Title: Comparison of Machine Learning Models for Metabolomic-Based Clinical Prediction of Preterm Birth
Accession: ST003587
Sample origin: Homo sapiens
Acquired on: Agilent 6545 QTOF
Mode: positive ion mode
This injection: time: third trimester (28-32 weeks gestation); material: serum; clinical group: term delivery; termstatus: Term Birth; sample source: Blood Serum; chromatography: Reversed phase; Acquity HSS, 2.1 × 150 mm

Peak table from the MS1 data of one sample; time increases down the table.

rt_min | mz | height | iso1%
3.38 | 184.097 | 2.5e3 | -
3.38 | 367.182 | 1.4e3 | -
3.38 | 120.080 | 1.2e3 | -
3.38 | 395.177 | 1.1e3 | -
3.38 | 170.081 | 9.9e2 | -
3.39 | 321.142 | 1.2e3 | -
3.39 | 260.148 | 1.5e3 | -
3.39 | 194.079 | 1.5e3 | -
3.41 | 256.175 | 4.6e3 | 11
3.41 | 293.146 | 3.9e3 | 17
3.41 | 139.051 | 2.7e3 | -
3.41 | 237.109 | 1.6e3 | -
3.41 | 299.158 | 7.7e2 | -
3.41 | 201.109 | 2.3e3 | -
3.41 | 323.100 | 2.1e3 | -
3.41 | 223.143 | 1.4e3 | -
3.42 | 117.091 | 1.1e3 | -
3.42 | 87.028 | 1.0e3 | -
3.42 | 166.084 | 3.0e3 | -
3.42 | 219.054 | 2.1e3 | -
3.42 | 569.291 | 1.0e3 | 32
3.43 | 173.019 | 2.0e3 | -
3.43 | 208.094 | 1.9e3 | -
3.43 | 73.064 | 1.7e3 | -
3.43 | 111.043 | 1.7e3 | -
3.43 | 89.059 | 1.7e3 | -
3.44 | 167.002 | 1.7e3 | -
3.44 | 271.078 | 9.1e2 | -
3.44 | 241.153 | 9.0e2 | -
3.44 | 200.127 | 3.2e3 | 11
3.44 | 117.102 | 2.9e3 | -
3.44 | 267.132 | 2.3e3 | -
3.44 | 221.169 | 1.1e3 | -
3.45 | 199.094 | 5.8e3 | -
3.45 | 478.250 | 1.7e3 | 24
3.46 | 542.293 | 2.9e3 | 28
3.46 | 130.065 | 2.3e3 | 14
3.46 | 409.186 | 1.4e3 | 31
3.46 | 91.054 | 1.2e3 | -
3.46 | 379.182 | 1.2e3 | -
3.46 | 152.081 | 9.1e2 | -
3.46 | 390.198 | 3.3e3 | 19
3.46 | 117.057 | 1.9e3 | -
3.46 | 203.053 | 1.9e3 | -
3.46 | 247.114 | 1.6e3 | -
3.46 | 289.048 | 1.3e3 | -
3.46 | 115.054 | 1.2e3 | -
3.46 | 228.084 | 8.8e2 | -
3.46 | 135.055 | 7.5e2 | -
3.47 | 143.072 | 2.7e3 | -
3.47 | 257.099 | 2.3e3 | -
3.47 | 249.060 | 2.3e3 | 16
3.47 | 302.146 | 1.8e3 | -
3.47 | 142.065 | 1.5e3 | -
3.47 | 297.091 | 1.3e3 | -
3.47 | 160.075 | 1.2e3 | -
3.47 | 372.188 | 3.5e3 | -
3.47 | 431.225 | 2.2e3 | -
3.47 | 394.232 | 1.9e3 | 28
3.47 | 195.063 | 1.6e3 | -
3.48 | 238.106 | 1.4e3 | -
3.48 | 212.090 | 8.9e2 | -
3.48 | 301.124 | 1.9e3 | -
3.48 | 515.281 | 7.8e2 | -
3.49 | 200.089 | 5.1e3 | -
3.49 | 178.133 | 3.0e3 | -
3.49 | 346.177 | 8.9e2 | -
3.50 | 338.134 | 9.2e2 | -
3.50 | 373.191 | 8.0e2 | -
3.51 | 178.084 | 1.3e3 | -
3.51 | 197.128 | 1.2e3 | -
3.51 | 114.091 | 9.8e2 | -
3.51 | 464.234 | 8.9e2 | -
3.51 | 172.052 | 1.9e3 | -
3.52 | 269.099 | 2.9e3 | -
3.52 | 237.159 | 1.9e3 | 16
3.52 | 240.122 | 4.0e3 | -
3.52 | 217.099 | 3.6e3 | 14
3.52 | 209.137 | 1.4e3 | -
3.52 | 299.110 | 7.8e2 | -
3.53 | 236.128 | 5.6e3 | 13
3.53 | 168.063 | 1.8e3 | -
3.53 | 189.123 | 1.8e3 | -
3.53 | 259.114 | 1.5e3 | -
3.53 | 262.104 | 1.2e3 | -
3.53 | 153.090 | 1.1e3 | -
3.53 | 602.312 | 9.0e2 | 33
3.53 | 111.080 | 8.9e2 | -
3.53 | 199.156 | 8.1e2 | -
3.53 | 233.063 | 4.7e3 | -
3.54 | 445.240 | 2.8e3 | -
3.54 | 213.073 | 1.8e3 | -
3.54 | 177.051 | 9.6e2 | -
3.54 | 102.091 | 8.8e2 | -
3.54 | 242.138 | 8.4e2 | -
3.54 | 115.075 | 9.8e2 | -
3.55 | 257.045 | 1.4e3 | -
3.55 | 167.068 | 8.4e2 | -
3.55 | 506.245 | 3.1e3 | 23
3.55 | 315.140 | 1.3e3 | -
3.55 | 410.226 | 9.5e2 | -
3.56 | 404.214 | 2.4e3 | 19
3.56 | 271.114 | 2.3e3 | -
3.56 | 432.209 | 2.0e3 | 29
3.56 | 418.225 | 1.5e3 | 19
3.56 | 337.172 | 1.1e3 | -
3.56 | 171.062 | 7.9e2 | -
3.57 | 105.525 | 3.6e3 | -
3.57 | 126.091 | 2.0e3 | -
3.57 | 299.145 | 1.6e3 | -
3.57 | 151.032 | 4.6e3 | 8
3.57 | 153.052 | 3.7e3 | -
3.57 | 319.162 | 2.7e3 | 20
3.57 | 305.096 | 2.5e3 | 18
3.57 | 327.078 | 1.9e3 | -
3.57 | 150.043 | 1.4e3 | -
3.57 | 210.043 | 1.3e3 | -
3.57 | 103.590 | 1.3e3 | -
3.57 | 448.240 | 1.2e3 | 27
3.57 | 226.015 | 1.1e3 | -
3.57 | 261.064 | 1.0e3 | -
3.57 | 299.079 | 9.2e2 | -
3.57 | 97.991 | 8.2e2 | -
3.58 | 180.099 | 5.8e3 | -
3.58 | 289.124 | 3.1e3 | -
3.58 | 148.112 | 2.3e3 | -
3.58 | 545.292 | 1.7e3 | 27
3.58 | 96.520 | 1.5e3 | -
3.58 | 131.036 | 1.2e3 | -
3.58 | 617.313 | 9.8e2 | 43
3.58 | 582.297 | 8.0e2 | -
3.58 | 542.293 | 5.2e3 | -
3.58 | 113.059 | 3.3e3 | -
3.58 | 165.138 | 1.8e3 | -
3.58 | 543.289 | 1.5e3 | -
3.58 | 193.045 | 9.2e2 | -
3.58 | 291.135 | 8.7e2 | -
3.59 | 298.125 | 1.2e3 | -
3.59 | 180.063 | 1.1e3 | -
3.59 | 158.117 | 2.2e3 | -
3.59 | 200.128 | 1.6e3 | -
3.60 | 263.079 | 1.2e3 | -
3.60 | 179.127 | 8.2e2 | -
3.60 | 159.065 | 1.0e3 | -
3.60 | 235.062 | 9.8e2 | -
3.60 | 154.084 | 9.0e2 | -
3.61 | 345.150 | 1.8e3 | -
3.61 | 478.250 | 1.4e3 | -
3.61 | 132.102 | 8.8e2 | -
3.62 | 208.094 | 2.7e3 | -
3.62 | 239.088 | 1.9e3 | -
3.62 | 168.099 | 1.4e3 | -
3.62 | 194.079 | 8.2e2 | -
3.63 | 199.094 | 4.7e3 | 9
3.63 | 189.123 | 2.6e3 | -
3.63 | 259.078 | 1.3e3 | -
3.64 | 275.135 | 1.1e3 | -
3.66 | 208.133 | 9.4e2 | -
3.66 | 125.535 | 8.0e2 | -
3.67 | 249.156 | 5.3e3 | 13
3.67 | 97.036 | 4.9e3 | -
3.67 | 379.192 | 2.5e3 | 15
3.67 | 117.549 | 1.6e3 | -
3.67 | 171.099 | 1.2e3 | -
3.67 | 96.080 | 1.0e3 | -
3.67 | 76.523 | 9.0e2 | -
3.67 | 102.091 | 4.2e3 | -
3.67 | 198.043 | 4.0e3 | -
3.67 | 234.109 | 1.6e3 | -
3.67 | 300.133 | 1.2e3 | -
3.68 | 219.083 | 1.2e3 | -
3.68 | 272.148 | 8.5e2 | -
3.68 | 256.154 | 7.4e2 | -
3.68 | 413.214 | 1.6e3 | 28
3.69 | 303.140 | 2.5e3 | 15
3.69 | 255.170 | 3.5e3 | 17
3.69 | 158.096 | 1.6e3 | -
3.69 | 184.097 | 1.2e3 | -
3.70 | 344.157 | 1.1e3 | -
3.71 | 213.109 | 4.5e3 | 10
3.71 | 283.174 | 2.9e3 | -
3.71 | 161.064 | 1.7e3 | 22
3.72 | 238.105 | 9.3e2 | -
3.72 | 226.164 | 9.1e2 | -
3.72 | 209.137 | 2.9e3 | 14
3.72 | 130.029 | 1.3e3 | -
3.73 | 81.017 | 2.8e3 | -
3.73 | 122.046 | 2.5e3 | -
3.73 | 102.032 | 1.4e3 | -
3.73 | 110.536 | 9.8e2 | -
3.73 | 142.054 | 8.1e2 | -
3.73 | 335.157 | 7.9e2 | -
3.73 | 114.055 | 7.9e2 | -
3.73 | 207.062 | 3.8e3 | 9
3.73 | 225.043 | 3.5e3 | 10
3.73 | 131.049 | 2.2e3 | -
3.73 | 543.277 | 7.9e2 | -
3.74 | 169.086 | 3.1e3 | 12
3.74 | 163.073 | 2.8e3 | -
3.74 | 249.070 | 2.1e3 | -
